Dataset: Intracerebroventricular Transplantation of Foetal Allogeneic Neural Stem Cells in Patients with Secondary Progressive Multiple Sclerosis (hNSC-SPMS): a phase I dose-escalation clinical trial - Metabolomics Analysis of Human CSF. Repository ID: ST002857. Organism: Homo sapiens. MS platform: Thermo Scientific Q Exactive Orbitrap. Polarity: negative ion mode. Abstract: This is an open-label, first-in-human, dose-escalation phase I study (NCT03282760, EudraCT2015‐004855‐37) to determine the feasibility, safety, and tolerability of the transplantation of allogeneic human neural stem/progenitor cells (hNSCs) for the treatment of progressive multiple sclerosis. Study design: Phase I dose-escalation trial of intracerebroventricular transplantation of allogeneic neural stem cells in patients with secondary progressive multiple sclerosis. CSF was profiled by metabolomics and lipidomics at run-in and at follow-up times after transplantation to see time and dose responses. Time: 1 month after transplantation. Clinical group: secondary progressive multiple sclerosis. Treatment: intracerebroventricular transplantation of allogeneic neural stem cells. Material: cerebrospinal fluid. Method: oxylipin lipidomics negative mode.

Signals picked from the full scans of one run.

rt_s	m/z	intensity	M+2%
33	276.9543	6.4e4	-
33	421.8369	5.3e4	-
33	102.9875	5.0e4	-
33	273.9112	5.0e4	-
33	243.9799	4.9e4	-
33	308.8864	4.8e4	-
33	148.9667	4.6e4	-
33	260.9189	4.4e4	-
33	243.0361	4.2e4	-
33	502.9182	4.1e4	-
33	529.0912	4.0e4	-
33	229.0204	3.8e4	-
33	297.8784	3.6e4	-
33	236.9327	3.4e4	-
33	230.9089	3.3e4	-
33	300.0056	3.1e4	-
33	210.9498	2.8e4	-
34	262.9304	2.6e5	-
34	302.9299	1.4e5	-
34	418.8897	1.3e5	54
34	231.9162	1.3e5	-
34	278.9153	8.5e4	-
34	247.9113	7.1e4	-
34	391.8839	4.9e4	-
34	248.9191	4.8e4	-
34	260.9511	4.6e4	-
34	315.0065	3.8e4	-
34	219.8453	3.8e4	-
34	217.8655	3.7e4	-
34	376.9108	3.6e4	-
34	416.9104	3.6e4	-
34	220.9239	2.8e4	-
34	168.9985	2.8e4	-
34	203.0044	2.8e5	-
34	276.9142	2.6e5	-
34	307.9073	1.2e5	-
34	159.9811	1.1e5	-
34	126.9876	9.8e4	-
34	234.9351	6.6e4	-
34	412.8765	5.4e4	-
34	426.9322	5.2e4	-
34	175.9680	4.7e4	-
34	266.8855	4.3e4	-
34	296.8774	4.1e4	-
34	459.8713	4.1e4	-
34	192.9755	3.9e4	-
34	173.0119	3.8e4	-
34	249.9783	3.6e4	-
34	261.0470	3.5e4	-
34	330.9756	3.2e4	-
34	184.0973	2.6e4	-
35	343.8938	1.5e5	-
35	232.9233	1.1e5	-
35	232.9318	6.4e4	-
35	338.9674	6.4e4	-
35	292.9746	1.9e5	-
35	340.9467	1.8e5	-
35	270.9924	1.7e5	-
35	224.9866	6.4e4	-
35	476.9215	2.9e5	-
35	411.8810	2.7e5	-
35	612.8963	2.6e5	-
35	680.8840	1.8e5	-
35	145.0972	1.5e5	-
35	406.9673	1.5e5	-
35	338.9797	9.1e4	-
35	173.1036	9.0e4	-
35	328.9039	8.7e4	-
35	428.9486	7.4e4	-
35	171.0014	7.3e4	-
35	306.9900	6.7e4	-
35	547.8563	5.5e4	-
35	188.9324	4.1e4	-
36	258.9159	2.8e5	-
36	433.8754	2.4e5	-
36	598.8532	2.3e5	-
36	501.8631	2.2e5	-
36	462.8784	2.2e5	-
36	297.9007	2.1e5	-
36	254.9168	2.1e5	-
36	530.8658	2.0e5	-
36	666.8408	1.7e5	-
36	254.9264	1.5e5	-
36	329.9018	1.4e5	-
36	748.8711	1.4e5	-
36	322.9139	1.2e5	-
36	371.9012	1.2e5	-
36	439.8885	9.4e4	-
36	337.8935	8.7e4	-
36	129.9745	8.5e4	-
36	290.9714	8.1e4	-
36	154.9952	7.5e4	-
36	142.9951	7.3e4	-
36	616.8456	6.5e4	-
36	443.8309	6.5e4	-
36	601.8516	5.8e4	-
36	390.9029	5.5e4	-
36	116.9331	4.9e4	-
36	333.9382	4.8e4	-
36	312.0191	4.7e4	-
36	171.0266	3.3e5	-
36	397.8888	3.1e5	-
36	768.8992	2.3e5	-
36	374.9897	2.3e5	-
36	213.0851	1.9e5	-
36	569.8498	1.7e5	-
36	396.8911	1.6e5	-
36	734.8283	1.5e5	-
36	553.0234	1.5e5	-
36	417.0481	1.5e5	-
36	322.9042	1.4e5	-
36	688.9984	1.4e5	-
36	637.8375	1.4e5	-
36	621.0106	1.3e5	-
36	349.0607	1.2e5	-
36	705.8241	1.0e5	-
36	390.8904	9.3e4	-
36	261.9141	9.2e4	-
36	756.9851	8.6e4	-
36	426.9456	7.9e4	-
36	718.8530	7.7e4	-
36	304.9480	7.6e4	-
36	458.8773	7.6e4	-
36	507.8756	7.2e4	-
36	786.8385	7.1e4	-
36	131.0814	6.5e4	-
36	514.8921	6.3e4	-
36	465.8761	6.3e4	-
36	603.9094	6.1e4	-
36	600.8548	5.8e4	-
36	281.0732	5.0e4	-
36	468.8965	3.0e5	-
36	700.9123	2.9e5	-
36	400.9090	1.4e5	-
36	485.0354	1.3e5	-
36	581.1411	1.0e5	-
36	650.8652	8.9e4	-
36	582.8782	8.9e4	-
36	222.0492	7.0e4	-
36	378.9171	6.2e4	-
36	494.9331	5.9e4	-
36	255.1352	3.9e4	-
37	556.8741	2.6e5	-
37	488.8871	1.7e5	-
37	624.8621	1.5e5	-
37	172.9404	3.4e5	-
37	350.9453	3.0e5	-
37	354.9093	2.7e5	-
37	286.9219	2.4e5	-
38	334.8517	2.1e5	-
38	208.9049	1.9e5	-
38	332.8546	1.8e5	-
38	264.8671	1.6e5	-
38	718.6208	1.5e5	-
38	292.8180	3.4e5	-
38	176.8998	3.0e5	-
38	260.9635	2.4e5	-
38	186.9287	1.9e5	-
38	262.9302	1.9e5	-
38	302.8468	1.8e5	-
38	350.7764	1.8e5	-
38	526.8184	1.4e5	-
38	784.6118	1.4e5	-
38	270.9801	1.3e5	-
38	360.8055	1.2e5	-
38	282.9580	3.2e5	-
38	398.8751	3.1e5	-
38	516.7892	2.9e5	-
38	476.7570	2.9e5	-
38	342.9135	2.8e5	-
38	334.8826	2.8e5	-
38	244.8880	2.7e5	-
38	214.9700	2.7e5	-
38	400.8721	2.6e5	-
38	602.7040	2.3e5	-
38	714.6270	2.2e5	-
38	660.6621	2.1e5	-
38	654.6715	2.0e5	-
38	206.9079	2.0e5	-
38	352.7736	2.0e5	-
38	594.6718	1.9e5	-
38	632.7070	1.8e5	-
38	518.7864	1.8e5	-
38	576.7449	1.7e5	-
38	224.9989	1.6e5	-
38	584.7771	1.6e5	-
38	480.7043	1.6e5	-
38	766.5508	1.5e5	-
38	604.6546	1.5e5	-
38	315.0186	1.5e5	-
38	164.9085	1.4e5	-
38	304.8435	1.3e5	-
38	642.7358	1.2e5	-
38	284.8208	1.2e5	-
38	362.8024	1.1e5	-
39	274.9263	3.5e5	-
39	644.6426	2.8e5	-
39	294.8148	2.7e5	-
39	634.6135	2.6e5	-
39	704.5992	2.6e5	-
